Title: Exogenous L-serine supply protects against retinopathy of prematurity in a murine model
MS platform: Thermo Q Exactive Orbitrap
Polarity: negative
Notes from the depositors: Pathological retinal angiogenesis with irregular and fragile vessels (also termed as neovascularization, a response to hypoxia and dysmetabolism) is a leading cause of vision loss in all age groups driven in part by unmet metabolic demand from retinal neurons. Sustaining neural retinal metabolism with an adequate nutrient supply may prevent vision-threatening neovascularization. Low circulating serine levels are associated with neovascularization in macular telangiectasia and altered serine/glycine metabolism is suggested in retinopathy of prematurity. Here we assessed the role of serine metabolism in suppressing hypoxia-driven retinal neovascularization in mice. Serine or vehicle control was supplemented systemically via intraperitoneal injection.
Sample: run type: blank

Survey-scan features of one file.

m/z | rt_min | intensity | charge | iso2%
233.9229 | 0.71 | 1.5e4 | - | -
100.6819 | 0.73 | 1.5e4 | - | -
143.0470 | 0.75 | 1.5e4 | - | -
236.0927 | 0.75 | 1.5e4 | - | -
195.0872 | 0.75 | 1.1e4 | - | -
145.0141 | 0.75 | 1.0e4 | - | -
93.0193 | 0.77 | 1.7e4 | - | -
129.0317 | 0.77 | 1.6e4 | - | -
185.0647 | 0.77 | 1.6e4 | - | -
279.1099 | 0.77 | 1.6e4 | - | -
120.0315 | 0.77 | 1.6e4 | - | -
97.0506 | 0.77 | 1.2e4 | - | -
229.0909 | 0.77 | 1.1e4 | - | -
323.1361 | 0.77 | 1.0e4 | - | -
176.0643 | 0.80 | 2.9e4 | - | -
254.1034 | 0.80 | 2.6e4 | - | -
189.0403 | 0.80 | 2.1e4 | - | -
299.1474 | 0.80 | 1.8e4 | - | -
263.1037 | 0.80 | 1.7e4 | - | -
292.1302 | 0.80 | 1.4e4 | - | -
233.1030 | 0.80 | 1.4e4 | - | -
154.0395 | 0.80 | 1.2e4 | - | -
229.1080 | 0.80 | 1.1e4 | - | -
89.0231 | 0.80 | 1.1e4 | - | -
152.0814 | 0.82 | 2.9e4 | - | -
93.0274 | 0.82 | 2.8e4 | - | -
249.0881 | 0.82 | 2.8e4 | - | -
148.0694 | 0.82 | 2.8e4 | - | -
84.7094 | 0.82 | 2.6e4 | - | -
124.0582 | 0.82 | 2.5e4 | - | -
246.0983 | 0.82 | 2.3e4 | - | -
132.0304 | 0.82 | 2.2e4 | - | -
178.0800 | 0.82 | 2.1e4 | - | -
294.1097 | 0.82 | 2.0e4 | - | -
174.0850 | 0.82 | 2.0e4 | - | -
83.0431 | 0.82 | 1.8e4 | - | -
83.0374 | 0.82 | 1.7e4 | - | -
143.0811 | 0.82 | 1.6e4 | - | -
574.9136 | 0.82 | 1.6e4 | - | -
148.0865 | 0.82 | 1.6e4 | - | -
125.0535 | 0.82 | 1.5e4 | - | -
219.0986 | 0.82 | 1.4e4 | - | -
684.1992 | 0.82 | 1.4e4 | - | -
231.0873 | 0.82 | 1.3e4 | - | -
198.0407 | 0.82 | 1.1e4 | - | -
226.0832 | 0.84 | 3.3e4 | - | -
218.0669 | 0.84 | 3.2e4 | - | -
212.0563 | 0.84 | 3.2e4 | - | -
187.0973 | 0.84 | 3.2e4 | - | -
278.1146 | 0.84 | 2.8e4 | - | -
205.1080 | 0.84 | 2.6e4 | - | -
96.0316 | 0.84 | 2.6e4 | - | -
217.0909 | 0.84 | 2.3e4 | - | -
94.9627 | 0.84 | 2.2e4 | - | -
136.0137 | 0.84 | 2.0e4 | - | -
258.0984 | 0.84 | 1.9e4 | - | -
245.0778 | 0.84 | 1.9e4 | - | -
156.9426 | 0.84 | 1.9e4 | - | -
178.0970 | 0.84 | 1.9e4 | - | -
188.0643 | 0.84 | 1.8e4 | - | -
227.0924 | 0.84 | 1.7e4 | - | -
156.0299 | 0.84 | 1.7e4 | - | -
135.9436 | 0.84 | 1.6e4 | - | -
134.9716 | 0.84 | 1.6e4 | - | -
226.0914 | 0.84 | 1.6e4 | - | -
188.0451 | 0.84 | 1.6e4 | - | -
251.9938 | 0.84 | 1.5e4 | - | -
293.1256 | 0.84 | 1.4e4 | - | -
265.1195 | 0.84 | 1.4e4 | - | -
206.1033 | 0.84 | 1.3e4 | - | -
167.0348 | 0.84 | 1.2e4 | - | -
209.0567 | 0.84 | 1.2e4 | - | -
271.1301 | 0.84 | 1.2e4 | - | -
462.3153 | 0.84 | 1.2e4 | - | -
190.0970 | 0.84 | 1.2e4 | - | -
285.2697 | 0.86 | 3.3e4 | - | -
199.0974 | 0.86 | 2.4e4 | - | -
308.1252 | 0.86 | 2.0e4 | - | -
256.9598 | 0.86 | 1.6e4 | - | -
153.0766 | 0.86 | 1.6e4 | - | -
257.0779 | 0.86 | 1.5e4 | - | -
83.0103 | 0.86 | 1.4e4 | - | -
166.0970 | 0.86 | 1.3e4 | - | -
244.0938 | 0.86 | 1.1e4 | - | -
162.0531 | 0.86 | 1.0e4 | - | -
78.3851 | 0.88 | 2.3e4 | - | -
258.1095 | 0.88 | 1.6e4 | - | -
258.9198 | 0.91 | 2.0e4 | - | -
238.0721 | 0.91 | 1.2e4 | - | -
163.1112 | 0.91 | 1.2e4 | - | -
209.0817 | 0.91 | 1.1e4 | - | -
69.9173 | 0.93 | 1.7e4 | - | -
242.1145 | 0.93 | 1.5e4 | - | -
396.8633 | 0.93 | 1.5e4 | - | -
178.9822 | 0.93 | 1.4e4 | - | -
217.8346 | 0.93 | 1.4e4 | - | -
233.9833 | 0.95 | 1.7e4 | - | -
235.9738 | 0.95 | 1.5e4 | - | -
221.9242 | 0.97 | 2.1e4 | - | -
183.0297 | 0.97 | 1.5e4 | - | -
906.1256 | 0.97 | 1.4e4 | - | -
102.0084 | 0.97 | 1.2e4 | - | -
252.0879 | 0.97 | 1.0e4 | - | -
121.0028 | 0.99 | 1.8e4 | - | -
69.8918 | 0.99 | 9.0e3 | - | -
207.0106 | 1.01 | 2.0e4 | - | -
239.0673 | 1.01 | 1.9e4 | - | -
130.0269 | 1.01 | 1.0e4 | - | -
134.0456 | 1.04 | 3.1e4 | - | -
254.0784 | 1.06 | 1.5e4 | - | -
283.1301 | 1.06 | 1.1e4 | - | -
201.0960 | 1.08 | 1.5e4 | - | -
192.0511 | 1.08 | 1.3e4 | - | -
234.0983 | 1.10 | 2.7e4 | - | -
94.9960 | 1.10 | 2.5e4 | - | -
827.8810 | 1.10 | 1.2e4 | - | -
93.0445 | 1.12 | 2.6e4 | - | -
111.0378 | 1.12 | 2.1e4 | - | -
92.0129 | 1.12 | 1.5e4 | - | -
202.0800 | 1.12 | 1.3e4 | - | -
209.0567 | 1.17 | 1.7e4 | - | -
134.8634 | 1.17 | 1.6e4 | - | -
153.0765 | 1.17 | 1.4e4 | - | -
226.5333 | 1.17 | 1.3e4 | - | -
191.1062 | 1.17 | 1.3e4 | - | -
151.0690 | 1.19 | 3.4e4 | - | -
238.0833 | 1.19 | 3.3e4 | - | -
270.1096 | 1.19 | 3.3e4 | - | -
214.1083 | 1.19 | 3.2e4 | - | -
250.0833 | 1.19 | 2.9e4 | - | -
78.3855 | 1.19 | 2.9e4 | - | -
97.0029 | 1.19 | 2.7e4 | - | -
83.0100 | 1.19 | 2.4e4 | - | -
267.2317 | 1.19 | 2.4e4 | - | -
93.0193 | 1.19 | 2.2e4 | - | -
100.6815 | 1.19 | 2.2e4 | - | -
150.0487 | 1.19 | 1.9e4 | - | -
69.9178 | 1.19 | 1.9e4 | - | -
109.0186 | 1.19 | 1.8e4 | - | -
284.1252 | 1.19 | 1.8e4 | - | -
96.9835 | 1.19 | 1.6e4 | - | -
629.2536 | 1.19 | 1.5e4 | - | -
103.0288 | 1.21 | 2.3e4 | - | -
149.0341 | 1.21 | 2.3e4 | - | -
230.0669 | 1.21 | 2.2e4 | - | -
221.9272 | 1.21 | 2.1e4 | - | -
154.0394 | 1.21 | 1.7e4 | - | -
145.0389 | 1.21 | 1.5e4 | - | -
245.0779 | 1.21 | 1.4e4 | - | -
88.4894 | 1.23 | 2.0e4 | - | -
190.0607 | 1.25 | 3.3e4 | - | -
227.0672 | 1.25 | 3.3e4 | - | -
192.0763 | 1.25 | 3.2e4 | - | -
186.0406 | 1.25 | 3.1e4 | - | -
173.0566 | 1.25 | 3.0e4 | - | -
190.0800 | 1.25 | 3.0e4 | - | -
168.0763 | 1.25 | 3.0e4 | - | -
219.0873 | 1.25 | 2.9e4 | - | -
141.0191 | 1.25 | 2.9e4 | - | -
153.0653 | 1.25 | 2.8e4 | - | -
186.0658 | 1.25 | 2.7e4 | - | -
241.1193 | 1.25 | 2.7e4 | - | -
102.0084 | 1.25 | 2.6e4 | - | -
268.0940 | 1.25 | 2.6e4 | - | -
296.1252 | 1.25 | 2.2e4 | - | -
228.0989 | 1.25 | 2.2e4 | - | -
105.0318 | 1.25 | 2.1e4 | - | -
232.1190 | 1.25 | 2.1e4 | - | -
132.0301 | 1.25 | 2.0e4 | - | -
235.0723 | 1.25 | 1.9e4 | - | -
271.0937 | 1.25 | 1.8e4 | - | -
166.0970 | 1.25 | 1.8e4 | - | -
258.0983 | 1.25 | 1.8e4 | - | -
85.0394 | 1.25 | 1.7e4 | - | -
156.0300 | 1.25 | 1.7e4 | - | -
265.1194 | 1.25 | 1.6e4 | - | -
182.0919 | 1.25 | 1.6e4 | - | -
280.1303 | 1.25 | 1.6e4 | - | -
827.8987 | 1.25 | 1.5e4 | - | -
78.3547 | 1.25 | 1.4e4 | - | -
271.1299 | 1.25 | 1.3e4 | - | -
205.0827 | 1.25 | 1.2e4 | - | -
217.0716 | 1.28 | 3.0e4 | - | -
245.1143 | 1.28 | 2.2e4 | - | -
244.1190 | 1.28 | 2.2e4 | - | -
280.0939 | 1.28 | 2.0e4 | - | -
236.0927 | 1.28 | 1.9e4 | - | -
353.9570 | 1.28 | 1.7e4 | - | -
115.5784 | 1.28 | 1.7e4 | - | -
906.1288 | 1.28 | 1.4e4 | - | -
198.0405 | 1.28 | 1.4e4 | - | -
149.0704 | 1.30 | 2.6e4 | - | -
126.0658 | 1.30 | 2.2e4 | - | -
256.1189 | 1.30 | 1.5e4 | - | -
85.0030 | 1.32 | 1.8e4 | - | -
195.0872 | 1.32 | 1.8e4 | - | -
125.0535 | 1.35 | 2.1e4 | - | -
233.1029 | 1.35 | 1.4e4 | - | -
128.0337 | 1.35 | 1.3e4 | - | -
94.9958 | 1.37 | 2.5e4 | - | -
196.9705 | 1.37 | 1.4e4 | - | -
214.8313 | 1.39 | 1.9e4 | - | -
108.0269 | 1.39 | 9.2e3 | - | -
221.1029 | 1.46 | 1.7e4 | - | -
182.0919 | 1.46 | 9.8e3 | - | -
188.0814 | 1.49 | 3.4e4 | - | -
215.1036 | 1.49 | 3.2e4 | - | -
179.0923 | 1.49 | 3.1e4 | - | -
222.0770 | 1.49 | 2.8e4 | - | -
160.0864 | 1.49 | 2.7e4 | - | -
185.0566 | 1.49 | 2.4e4 | - | -
253.1194 | 1.49 | 2.2e4 | - | -
217.1080 | 1.49 | 2.2e4 | - | -
256.0939 | 1.49 | 2.2e4 | - | -
254.1147 | 1.49 | 2.1e4 | - | -
203.0753 | 1.49 | 2.1e4 | - | -
202.1083 | 1.49 | 2.1e4 | - | -
83.0374 | 1.49 | 2.0e4 | - | -
263.1037 | 1.49 | 1.9e4 | - | -
143.0473 | 1.49 | 1.9e4 | - | -
109.0597 | 1.49 | 1.8e4 | - | -
280.0939 | 1.49 | 1.7e4 | - | -
129.0316 | 1.49 | 1.6e4 | - | -
232.1189 | 1.49 | 1.4e4 | - | -
91.0445 | 1.49 | 1.4e4 | - | -
574.9180 | 1.49 | 1.2e4 | - | -
283.1299 | 1.49 | 1.2e4 | - | -
201.0960 | 1.49 | 1.1e4 | - | -
119.0165 | 1.53 | 3.3e4 | - | -
84.7084 | 1.53 | 2.2e4 | - | -
137.0260 | 1.53 | 1.7e4 | - | -
292.1301 | 1.53 | 1.1e4 | - | -
264.0990 | 1.55 | 3.2e4 | - | -
88.4898 | 1.55 | 2.3e4 | - | -
157.3149 | 1.55 | 1.7e4 | - | -
462.3114 | 1.55 | 1.6e4 | - | -
205.0828 | 1.55 | 1.5e4 | - | -
69.8918 | 1.55 | 1.4e4 | - | -
248.1139 | 1.55 | 1.4e4 | - | -
109.0029 | 1.55 | 1.4e4 | - | -
178.9821 | 1.55 | 1.3e4 | - | -
117.9273 | 1.55 | 1.2e4 | - | -
313.1742 | 1.55 | 1.1e4 | - | -
134.0457 | 1.57 | 3.4e4 | - | -
485.1322 | 1.57 | 3.0e4 | - | -
96.0441 | 1.57 | 2.6e4 | - | -
299.1476 | 1.57 | 2.2e4 | - | -
276.0990 | 1.57 | 2.1e4 | - | -
258.9198 | 1.57 | 2.0e4 | - | -
279.2316 | 1.57 | 2.0e4 | - | -
827.8954 | 1.57 | 1.6e4 | - | -
213.0959 | 1.57 | 1.4e4 | - | -
204.9332 | 1.60 | 1.4e4 | - | -
244.0939 | 1.62 | 1.5e4 | - | -
110.0709 | 1.64 | 2.2e4 | - | -
97.0030 | 1.64 | 1.7e4 | - | -
103.0386 | 1.64 | 1.3e4 | - | -
260.1140 | 1.64 | 9.2e3 | - | -
137.0534 | 1.66 | 3.3e4 | - | -
132.0188 | 1.66 | 3.2e4 | - | -
214.0913 | 1.66 | 3.2e4 | - | -
119.0429 | 1.66 | 2.9e4 | - | -
203.0671 | 1.66 | 2.9e4 | - | -
185.0692 | 1.66 | 2.5e4 | - | -
134.0428 | 1.66 | 2.4e4 | - | -
280.1301 | 1.66 | 1.8e4 | - | -
153.0290 | 1.66 | 1.5e4 | - | -
145.0383 | 1.66 | 1.0e4 | - | -
119.0474 | 1.68 | 3.1e4 | - | -
259.0936 | 1.68 | 2.3e4 | - | -
184.0694 | 1.68 | 1.6e4 | - | -
183.0297 | 1.68 | 1.5e4 | - | -
353.9599 | 1.68 | 1.5e4 | - | -
91.0122 | 1.68 | 1.3e4 | - | -
194.0556 | 1.68 | 1.3e4 | - | -
91.0131 | 1.68 | 1.2e4 | - | -
254.0782 | 1.68 | 1.1e4 | - | -
129.0317 | 1.68 | 1.0e4 | - | -
153.0767 | 1.71 | 1.3e4 | - | -
183.0100 | 1.73 | 1.4e4 | - | -
235.9737 | 1.73 | 1.4e4 | - | -
906.1203 | 1.73 | 1.2e4 | - | -
513.1632 | 1.75 | 2.3e4 | - | -
279.1098 | 1.75 | 1.6e4 | - | -
82.0478 | 1.75 | 1.5e4 | - | -
134.9716 | 1.75 | 1.5e4 | - | -
217.8344 | 1.75 | 1.1e4 | - | -
256.9598 | 1.75 | 1.0e4 | - | -
134.0456 | 1.77 | 2.7e4 | - | -
180.0399 | 1.77 | 1.4e4 | - | -
109.0029 | 1.77 | 1.1e4 | - | -
94.9627 | 1.82 | 1.8e4 | - | -
207.0106 | 1.84 | 1.7e4 | - | -
574.9210 | 1.84 | 1.6e4 | - | -
462.3065 | 1.86 | 1.3e4 | - | -
327.1895 | 1.88 | 1.5e4 | - | -
145.0383 | 1.88 | 9.2e3 | - | -
145.0585 | 1.90 | 2.1e4 | - | -
242.1146 | 1.90 | 1.8e4 | - | -
156.9426 | 1.90 | 1.6e4 | - | -
162.0852 | 1.90 | 1.1e4 | - | -
309.1516 | 1.90 | 1.0e4 | - | -
209.0566 | 1.93 | 1.3e4 | - | -
267.2317 | 1.95 | 1.8e4 | - | -
906.1181 | 1.95 | 1.2e4 | - | -
208.0826 | 1.95 | 1.1e4 | - | -
124.0137 | 1.95 | 9.0e3 | - | -
143.0810 | 1.97 | 1.7e4 | - | -
100.9843 | 1.97 | 1.5e4 | - | -
192.0511 | 1.97 | 1.4e4 | - | -
166.0970 | 1.97 | 1.3e4 | - | -
82.9528 | 1.97 | 1.3e4 | - | -
72.0078 | 1.97 | 1.1e4 | - | -
130.0270 | 1.97 | 9.4e3 | - | -
173.0647 | 1.99 | 2.4e4 | - | -
232.1190 | 1.99 | 1.7e4 | - | -
271.1300 | 1.99 | 1.6e4 | - | -
78.3543 | 1.99 | 1.3e4 | - | -
204.9333 | 1.99 | 1.1e4 | - | -
217.8343 | 1.99 | 9.1e3 | - | -
135.0378 | 2.02 | 2.7e4 | - | -
94.9623 | 2.02 | 2.5e4 | - | -
108.0440 | 2.02 | 2.3e4 | - | -
239.0673 | 2.02 | 1.9e4 | - | -
69.9176 | 2.02 | 1.9e4 | - | -
158.0582 | 2.02 | 1.8e4 | - | -
251.9939 | 2.02 | 1.7e4 | - | -
258.1096 | 2.02 | 1.7e4 | - | -
178.0970 | 2.02 | 1.5e4 | - | -
183.0100 | 2.02 | 1.5e4 | - | -
276.0991 | 2.02 | 1.4e4 | - | -
193.1080 | 2.02 | 1.2e4 | - | -
279.6684 | 2.02 | 1.2e4 | - | -
108.0269 | 2.02 | 1.1e4 | - | -
83.0431 | 2.02 | 1.1e4 | - | -
202.0800 | 2.02 | 1.1e4 | - | -
221.9281 | 2.04 | 1.9e4 | - | -
105.0318 | 2.04 | 1.8e4 | - | -
279.1099 | 2.04 | 1.4e4 | - | -
206.1033 | 2.04 | 1.4e4 | - | -
161.0534 | 2.06 | 1.3e4 | - | -
291.1101 | 2.06 | 1.3e4 | - | -
127.8958 | 2.06 | 1.2e4 | - | -
115.5783 | 2.08 | 1.5e4 | - | -
85.0030 | 2.08 | 1.1e4 | - | -
134.0458 | 2.10 | 2.9e4 | - | -
133.9981 | 2.10 | 1.7e4 | - | -
279.6708 | 2.10 | 1.2e4 | - | -
574.9050 | 2.10 | 1.1e4 | - | -
86.1878 | 2.10 | 1.1e4 | - | -
78.3854 | 2.12 | 2.2e4 | - | -
94.9628 | 2.12 | 2.0e4 | - | -
120.0315 | 2.12 | 1.5e4 | - | -
203.8329 | 2.12 | 1.2e4 | - | -
145.0141 | 2.15 | 1.6e4 | - | -
94.9962 | 2.17 | 2.2e4 | - | -
78.3852 | 2.19 | 2.0e4 | - | -
162.0406 | 2.19 | 1.7e4 | - | -
134.8632 | 2.19 | 1.6e4 | - | -
226.0914 | 2.19 | 1.5e4 | - | -
256.1190 | 2.19 | 1.3e4 | - | -
245.0779 | 2.19 | 1.2e4 | - | -
309.1515 | 2.19 | 1.1e4 | - | -
162.0851 | 2.19 | 1.0e4 | - | -
141.0654 | 2.21 | 3.3e4 | - | -
144.0426 | 2.21 | 3.3e4 | - | -
129.0443 | 2.21 | 2.8e4 | - | -
144.0188 | 2.21 | 2.4e4 | - | -
83.0376 | 2.21 | 1.8e4 | - | -
109.0598 | 2.21 | 1.8e4 | - | -
263.1039 | 2.21 | 1.8e4 | - | -
145.0387 | 2.21 | 1.7e4 | - | -
236.0927 | 2.21 | 1.7e4 | - | -
129.0316 | 2.21 | 1.6e4 | - | -
221.1030 | 2.21 | 1.6e4 | - | -
242.0782 | 2.21 | 1.4e4 | - | -
91.0445 | 2.21 | 1.4e4 | - | -
290.1148 | 2.21 | 1.3e4 | - | -
202.0800 | 2.21 | 1.3e4 | - | -
132.0827 | 2.21 | 1.3e4 | - | -
283.1298 | 2.21 | 1.2e4 | - | -
168.0551 | 2.21 | 1.2e4 | - | -
215.0753 | 2.21 | 1.1e4 | - | -
165.0653 | 2.21 | 1.1e4 | - | -
131.0077 | 2.21 | 1.0e4 | - | -
162.0531 | 2.21 | 1.0e4 | - | -
187.2173 | 2.21 | 9.9e3 | - | -
134.0456 | 2.23 | 3.1e4 | - | -
244.0826 | 2.23 | 2.8e4 | - | -
99.0550 | 2.23 | 2.3e4 | - | -
462.3122 | 2.23 | 1.7e4 | - | -
353.9569 | 2.23 | 1.6e4 | - | -
143.0472 | 2.23 | 1.6e4 | - | -
279.1099 | 2.23 | 1.4e4 | - | -
341.2054 | 2.23 | 1.4e4 | - | -
629.2535 | 2.23 | 1.3e4 | - | -
162.0487 | 2.23 | 1.3e4 | - | -
906.1236 | 2.23 | 1.2e4 | - | -
176.9277 | 2.23 | 1.2e4 | - | -
146.0474 | 2.23 | 1.0e4 | - | -
